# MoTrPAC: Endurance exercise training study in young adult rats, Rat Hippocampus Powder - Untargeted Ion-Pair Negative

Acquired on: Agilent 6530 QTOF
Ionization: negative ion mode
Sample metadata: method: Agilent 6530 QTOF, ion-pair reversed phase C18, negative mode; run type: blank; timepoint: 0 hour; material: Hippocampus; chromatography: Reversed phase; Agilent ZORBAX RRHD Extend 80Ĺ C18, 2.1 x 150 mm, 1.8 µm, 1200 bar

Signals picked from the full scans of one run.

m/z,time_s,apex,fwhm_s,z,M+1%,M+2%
613.918,185,7.0e2,15,-,-,-
812.852,185,6.6e2,7,-,-,-
632.954,186,1.4e3,36,-,-,-
650.928,186,1.0e3,18,-,-,-
604.969,186,7.4e2,7,-,-,-
217.854,187,1.0e3,23,-,-,-
838.952,187,9.3e2,15,-,-,-
652.842,187,7.6e2,12,-,-,-
696.918,188,8.8e2,28,-,-,-
654.842,188,8.4e2,5,-,-,-
730.838,188,7.7e2,11,-,-,-
634.949,188,7.7e2,19,-,-,-
770.908,188,7.0e2,15,-,-,-
840.941,188,7.0e2,12,-,-,-
680.958,189,1.3e3,14,-,-,-
299.009,189,1.3e3,8,-,-,-
762.960,189,9.5e2,35,-,-,-
492.946,189,9.1e2,12,-,-,-
678.956,189,8.9e2,10,-,-,-
642.931,189,8.5e2,15,-,-,-
756.947,189,8.2e2,23,-,-,-
531.915,189,7.9e2,10,-,-,-
808.838,189,7.8e2,6,-,-,-
790.934,189,7.7e2,8,-,-,-
744.993,189,7.3e2,13,-,-,-
550.885,190,9.7e2,9,-,-,-
657.943,190,7.5e2,8,-,-,-
476.965,191,1.2e3,31,-,-,-
788.881,191,7.8e2,5,-,-,-
700.933,191,7.5e2,12,-,-,-
607.906,191,7.5e2,19,-,-,-
574.951,192,1.8e3,44,-,-,-
611.923,192,1.1e3,15,-,-,-
769.913,192,9.0e2,21,-,-,-
731.882,192,8.3e2,14,-,-,-
792.872,192,7.6e2,11,-,-,-
531.978,192,6.9e2,13,-,-,-
814.929,193,1.4e3,15,-,-,-
640.968,193,1.1e3,16,-,-,-
732.925,193,1.1e3,14,-,-,-
796.958,193,9.2e2,17,-,-,-
618.916,193,8.8e2,10,-,-,-
856.927,193,8.6e2,23,-,-,-
764.960,193,6.9e2,19,-,-,-
736.909,194,1.0e3,10,-,-,-
796.883,194,9.4e2,24,-,-,-
554.871,194,8.5e2,17,-,-,-
614.979,194,8.3e2,24,-,-,-
742.935,194,8.3e2,8,-,-,-
626.875,194,7.7e2,33,-,-,-
655.965,194,7.3e2,12,-,-,-
593.951,195,9.2e2,57,-,-,-
816.926,195,8.6e2,6,-,-,-
622.983,195,8.5e2,6,-,-,-
514.953,195,8.3e2,14,-,-,-
703.003,195,6.6e2,16,-,-,-
630.858,196,1.0e3,16,-,-,-
636.879,196,9.0e2,49,-,-,-
692.916,197,1.3e3,29,1,66,83
614.917,197,1.3e3,21,-,-,-
610.908,197,1.2e3,71,-,-,-
435.965,197,1.0e3,26,-,-,-
612.917,197,8.7e2,13,-,-,-
510.940,197,8.3e2,14,-,-,-
655.904,197,8.1e2,11,-,-,-
720.889,197,7.7e2,5,-,-,-
599.966,197,6.7e2,20,-,-,-
662.988,198,1.0e3,70,-,-,-
628.870,198,1.0e3,21,-,-,-
632.883,198,9.2e2,13,-,-,-
652.926,198,9.2e2,22,-,-,-
542.956,198,7.9e2,11,-,-,-
492.939,198,7.6e2,6,-,-,-
156.945,198,7.5e2,15,-,-,-
858.917,198,7.4e2,38,-,-,-
550.956,198,7.3e2,7,-,-,-
768.905,198,6.9e2,15,-,-,-
605.906,199,8.8e2,7,-,-,-
434.951,199,8.5e2,39,-,-,-
236.971,199,8.2e2,19,-,-,-
572.941,199,7.9e2,28,-,-,-
560.959,199,7.5e2,11,-,-,-
517.966,199,7.4e2,8,-,-,-
687.911,200,1.4e3,20,1,61,-
518.951,200,1.1e3,29,-,-,-
749.860,200,7.2e2,12,-,-,-
548.881,200,6.9e2,8,-,-,-
616.920,201,1.4e3,13,-,-,-
608.912,201,9.2e2,21,-,-,-
740.945,201,8.9e2,12,-,-,-
613.913,201,8.6e2,10,-,-,-
573.964,201,8.5e2,8,-,-,-
536.916,201,8.5e2,6,-,-,-
704.975,201,7.1e2,21,-,-,-
575.945,201,6.7e2,9,-,-,-
634.890,202,1.4e3,12,-,-,-
618.921,202,8.9e2,9,-,-,-
752.896,202,8.6e2,5,-,-,-
667.845,202,6.7e2,7,-,-,-
532.924,203,1.2e3,10,-,-,-
611.924,203,1.1e3,77,-,-,-
650.925,203,7.6e2,8,-,-,-
758.935,203,7.0e2,10,-,-,-
705.877,203,6.6e2,15,-,-,-
141.018,204,9.9e2,30,-,-,-
722.954,204,8.6e2,16,-,-,-
708.878,204,8.2e2,7,-,-,-
199.852,204,8.0e2,18,-,-,-
777.917,204,7.1e2,6,-,-,-
675.949,204,7.1e2,13,-,-,-
772.912,205,8.5e2,8,-,-,-
810.876,205,8.0e2,4,-,-,-
638.876,205,7.7e2,11,-,-,-
790.894,205,7.0e2,6,-,-,-
1122.959,206,1.4e3,9,-,-,-
592.940,206,1.3e3,52,-,-,-
736.901,206,9.6e2,15,-,-,-
1035.934,206,8.5e2,10,-,-,-
1155.977,207,1.0e3,8,-,-,-
522.970,207,8.9e2,29,-,-,-
542.954,207,8.7e2,7,-,-,-
671.868,207,7.3e2,8,-,-,-
690.912,208,8.8e2,35,-,-,-
966.003,208,7.3e2,10,-,-,-
532.919,209,1.0e3,38,-,-,-
838.947,209,9.4e2,14,-,-,-
640.956,209,9.1e2,10,-,-,-
647.886,209,8.5e2,9,-,-,-
530.918,209,8.3e2,26,-,-,-
594.945,209,8.1e2,6,-,-,-
714.873,209,7.1e2,6,-,-,-
622.969,209,7.0e2,14,-,-,-
732.922,210,1.1e3,8,-,-,-
756.941,210,1.1e3,8,-,-,-
710.878,210,9.8e2,10,-,-,-
689.907,210,8.0e2,14,-,-,-
572.942,210,7.5e2,8,-,-,-
776.899,210,7.4e2,12,-,-,-
767.813,210,7.4e2,9,-,-,-
652.921,211,1.1e3,37,-,-,-
734.921,211,1.1e3,17,-,-,-
618.918,211,9.3e2,13,-,-,-
774.918,211,9.0e2,10,-,-,-
578.928,211,7.4e2,11,-,-,-
656.955,212,1.3e3,22,-,-,-
576.938,212,1.2e3,27,-,-,-
494.939,212,7.2e2,10,-,-,-
531.913,212,7.0e2,11,-,-,-
587.942,212,7.0e2,14,-,-,-
612.909,213,1.0e3,17,-,-,-
117.929,213,7.6e2,18,-,-,-
636.913,213,7.5e2,10,-,-,-
554.964,213,7.2e2,7,-,-,-
756.886,213,6.9e2,6,-,-,-
834.900,213,6.5e2,8,-,-,-
558.964,214,1.1e3,9,-,-,-
510.934,214,9.2e2,18,-,-,-
858.908,214,8.8e2,25,-,-,-
608.905,214,8.4e2,4,-,-,-
735.925,214,7.6e2,10,-,-,-
518.952,214,7.5e2,36,-,-,-
874.892,214,6.6e2,12,-,-,-
720.974,215,8.5e2,14,-,-,-
740.936,215,8.1e2,10,-,-,-
790.873,215,7.6e2,5,-,-,-
632.955,216,1.2e3,5,-,-,-
700.921,216,9.4e2,8,-,-,-
650.925,216,8.3e2,9,-,-,-
707.891,216,7.3e2,10,-,-,-
850.903,216,7.0e2,8,-,-,-
829.867,216,6.7e2,14,-,-,-
435.963,217,1.3e3,14,-,-,-
788.862,217,7.7e2,6,-,-,-
132.924,218,1.2e3,18,-,-,-
633.939,218,7.6e2,8,-,-,-
622.912,218,7.0e2,7,-,-,-
530.917,218,6.6e2,7,-,-,-
434.951,219,8.5e2,12,-,-,-
878.880,219,7.0e2,10,-,-,-
102.976,221,1.9e3,11,-,-,-
682.954,221,6.7e2,14,-,-,-
492.941,222,9.8e2,13,-,-,-
201.958,223,8.7e2,14,-,-,-
199.851,223,8.3e2,28,-,-,-
141.017,224,1.0e3,23,-,-,-
771.900,224,7.8e2,10,-,-,-
1122.959,224,7.1e2,11,-,-,-
730.934,225,6.6e2,5,-,-,-
576.940,227,9.9e2,10,-,-,-
552.884,227,8.5e2,19,-,-,-
887.881,227,6.7e2,14,-,-,-
118.925,228,1.4e3,20,-,-,-
136.892,228,9.4e2,9,-,-,-
622.973,228,8.8e2,14,-,-,-
751.924,228,7.2e2,6,-,-,-
554.876,228,6.9e2,10,-,-,-
134.895,229,1.3e3,30,-,-,-
698.936,229,8.8e2,18,-,-,-
675.955,229,6.9e2,12,-,-,-
872.886,230,6.9e2,8,-,-,-
613.923,231,1.0e3,6,-,-,-
640.955,231,1.0e3,17,-,-,-
232.975,232,9.1e2,16,-,-,-
749.861,232,8.4e2,6,-,-,-
756.945,232,8.3e2,6,-,-,-
494.936,232,7.3e2,10,-,-,-
1080.932,232,7.1e2,11,-,-,-
768.901,233,7.3e2,12,-,-,-
552.877,234,8.3e2,6,-,-,-
700.921,234,7.1e2,8,-,-,-
134.865,234,7.1e2,10,-,-,-
774.924,234,6.6e2,5,-,-,-
955.969,235,9.5e2,15,-,-,-
573.969,235,8.6e2,10,-,-,-
672.876,235,8.1e2,8,-,-,-
456.996,236,1.3e3,100,-,-,-
576.937,236,1.2e3,39,-,-,-
769.907,236,1.1e3,19,-,-,-
654.893,236,8.3e2,6,-,-,-
587.002,236,8.1e2,19,-,-,-
554.973,236,7.3e2,7,-,-,-
870.880,236,6.6e2,9,-,-,-
435.965,237,1.2e3,31,-,-,-
694.913,237,1.0e3,47,-,-,-
696.915,237,9.9e2,7,-,-,-
732.931,237,9.4e2,21,-,-,-
692.907,237,9.3e2,13,-,-,-
117.929,237,7.0e2,7,-,-,-
656.962,238,1.2e3,23,-,-,-
700.927,238,8.2e2,27,-,-,-
771.905,238,7.7e2,8,-,-,-
669.940,238,7.5e2,14,-,-,-
772.915,238,7.4e2,14,-,-,-
705.889,239,9.8e2,7,-,-,-
492.941,239,8.3e2,9,-,-,-
786.861,239,7.4e2,10,-,-,-
590.857,239,7.4e2,9,-,-,-
156.944,240,9.0e2,7,-,-,-
600.953,240,7.4e2,6,-,-,-
826.849,240,7.0e2,7,-,-,-
703.872,241,7.6e2,17,-,-,-
647.898,241,6.8e2,16,-,-,-
574.947,242,1.6e3,8,-,-,-
514.956,242,9.3e2,25,-,-,-
749.848,242,9.2e2,7,-,-,-
629.878,242,8.3e2,25,-,-,-
722.947,242,7.6e2,8,-,-,-
531.921,243,1.0e3,38,-,-,-
675.952,243,7.7e2,13,-,-,-
517.964,243,7.2e2,8,-,-,-
554.970,244,9.8e2,6,-,-,-
635.940,244,8.7e2,33,-,-,-
717.942,244,7.1e2,8,-,-,-
450.923,244,6.7e2,11,-,-,-
558.965,245,1.1e3,25,-,-,-
614.923,245,1.1e3,35,-,-,-
636.876,245,9.6e2,12,-,-,-
629.922,245,9.2e2,7,-,-,-
660.932,245,7.7e2,18,-,-,-
554.877,245,7.7e2,7,-,-,-
216.854,246,1.7e3,14,-,-,-
814.932,246,9.1e2,18,-,-,-
587.940,246,8.6e2,18,-,-,-
750.920,246,8.2e2,8,-,-,-
640.961,246,6.9e2,13,-,-,-
729.901,247,1.2e3,16,-,-,-
776.916,247,8.4e2,14,-,-,-
534.920,247,8.2e2,14,-,-,-
851.910,247,7.8e2,6,-,-,-
621.002,247,7.7e2,13,-,-,-
693.918,248,1.3e3,27,-,-,-
696.926,248,9.1e2,15,-,-,-
618.924,248,9.0e2,15,-,-,-
531.979,249,9.1e2,22,-,-,-
575.947,249,8.5e2,10,-,-,-
647.890,249,7.2e2,8,-,-,-
745.862,249,7.1e2,17,-,-,-
1122.959,249,6.8e2,7,-,-,-
518.954,250,1.3e3,14,-,-,-
690.901,250,9.5e2,12,-,-,-
706.883,250,8.8e2,15,-,-,-
532.931,250,8.2e2,8,-,-,-
732.932,251,1.0e3,6,-,-,-
692.918,251,9.8e2,10,-,-,-
787.880,251,7.7e2,15,-,-,-
607.900,251,7.4e2,8,-,-,-
912.884,251,6.8e2,5,-,-,-
708.880,252,1.2e3,29,-,-,-
492.942,252,1.1e3,7,-,-,-
749.927,252,1.0e3,14,-,-,-
749.859,252,9.8e2,16,-,-,-
663.859,252,8.5e2,22,-,-,-
651.927,252,8.2e2,16,-,-,-
690.915,252,8.1e2,12,-,-,-
720.976,252,6.8e2,8,-,-,-
628.871,253,8.3e2,19,-,-,-
811.904,253,8.1e2,8,-,-,-
552.888,254,7.6e2,13,-,-,-
831.851,255,6.8e2,6,-,-,-
491.965,255,6.7e2,7,-,-,-
299.005,256,1.1e3,53,-,-,-
476.964,257,9.8e2,21,-,-,-
410.937,257,7.3e2,11,-,-,-
648.927,258,7.3e2,7,-,-,-
632.882,258,7.2e2,12,-,-,-
606.909,258,7.1e2,7,-,-,-
982.023,259,8.5e2,26,-,-,-
572.941,259,7.6e2,10,-,-,-
702.853,259,7.4e2,9,-,-,-
665.866,259,6.7e2,9,-,-,-
623.880,260,9.0e2,17,-,-,-
616.927,261,1.1e3,20,-,-,-
532.922,261,8.0e2,33,-,-,-
612.915,261,6.7e2,16,-,-,-
554.970,262,8.7e2,13,-,-,-
765.824,262,8.2e2,7,-,-,-
793.895,262,7.4e2,9,-,-,-
616.918,263,7.8e2,11,-,-,-
706.872,263,7.5e2,4,-,-,-
747.865,263,7.0e2,5,-,-,-
772.913,263,6.6e2,13,-,-,-
562.987,264,1.1e3,18,-,-,-
707.873,264,1.0e3,17,-,-,-
692.917,264,9.7e2,27,-,-,-
1080.941,264,8.6e2,11,-,-,-
856.923,264,7.9e2,14,-,-,-
609.918,264,7.6e2,9,-,-,-
662.988,264,7.6e2,10,-,-,-
614.918,265,8.8e2,10,-,-,-
749.866,265,8.3e2,10,-,-,-
823.858,265,6.5e2,11,-,-,-
669.937,266,1.2e3,41,-,-,-
574.957,266,1.2e3,6,-,-,-
698.930,266,9.8e2,14,-,-,-
573.968,266,9.7e2,26,-,-,-
590.865,266,8.8e2,11,-,-,-
690.917,266,8.5e2,17,-,-,-
774.921,266,7.7e2,7,-,-,-
734.919,266,7.7e2,6,-,-,-
811.906,266,7.7e2,9,-,-,-
816.917,266,7.6e2,11,-,-,-
647.889,266,6.9e2,8,-,-,-
504.999,267,1.0e3,7,-,-,-
756.946,267,8.3e2,23,-,-,-
802.843,267,7.2e2,10,-,-,-
705.885,268,7.9e2,11,-,-,-
658.943,269,1.3e3,22,-,-,-
708.888,269,9.1e2,20,-,-,-
117.929,269,9.0e2,10,-,-,-
680.959,269,8.7e2,12,-,-,-
672.866,269,6.8e2,13,-,-,-
688.913,270,9.7e2,26,-,-,-
621.001,270,7.8e2,16,-,-,-
650.926,271,9.7e2,50,-,-,-
586.936,271,9.6e2,12,-,-,-
730.909,271,8.6e2,18,-,-,-
1080.941,271,8.4e2,30,-,-,-
434.952,271,7.8e2,8,-,-,-
714.952,271,7.4e2,14,-,-,-
618.917,272,8.6e2,6,-,-,-
534.924,272,8.5e2,8,-,-,-
525.893,272,7.4e2,9,-,-,-
552.880,272,7.1e2,17,-,-,-
574.949,273,1.5e3,11,-,-,-
600.957,273,7.8e2,22,-,-,-
734.928,273,7.6e2,9,-,-,-
631.881,273,7.5e2,10,-,-,-
752.895,274,7.7e2,4,-,-,-
416.979,274,6.7e2,7,-,-,-
634.937,275,9.7e2,10,-,-,-
510.934,275,9.5e2,14,-,-,-
476.964,275,7.8e2,15,-,-,-
807.848,275,7.4e2,7,-,-,-
655.968,275,6.6e2,12,-,-,-
531.978,276,7.5e2,12,-,-,-
738.952,276,7.2e2,9,-,-,-
871.881,276,7.0e2,11,-,-,-
772.910,277,7.8e2,5,-,-,-
654.912,277,7.1e2,6,-,-,-
718.881,277,6.9e2,16,-,-,-
685.908,277,6.5e2,10,-,-,-
689.905,278,1.2e3,59,-,-,-
614.923,278,8.2e2,10,-,-,-
845.903,278,7.7e2,11,-,-,-
729.897,278,7.6e2,16,-,-,-
704.912,279,6.8e2,7,-,-,-
523.908,280,8.7e2,14,-,-,-
628.871,280,7.3e2,13,-,-,-
236.971,281,8.4e2,23,-,-,-
771.905,281,7.8e2,26,-,-,-
624.875,281,7.7e2,9,-,-,-
887.877,281,7.1e2,6,-,-,-
662.981,282,7.6e2,9,-,-,-
794.893,282,7.4e2,12,-,-,-
574.943,283,1.2e3,10,-,-,-
769.912,283,1.1e3,55,-,-,-
586.940,283,8.4e2,8,-,-,-
702.859,284,7.3e2,12,-,-,-
627.867,284,7.0e2,6,-,-,-
769.821,284,6.6e2,13,-,-,-
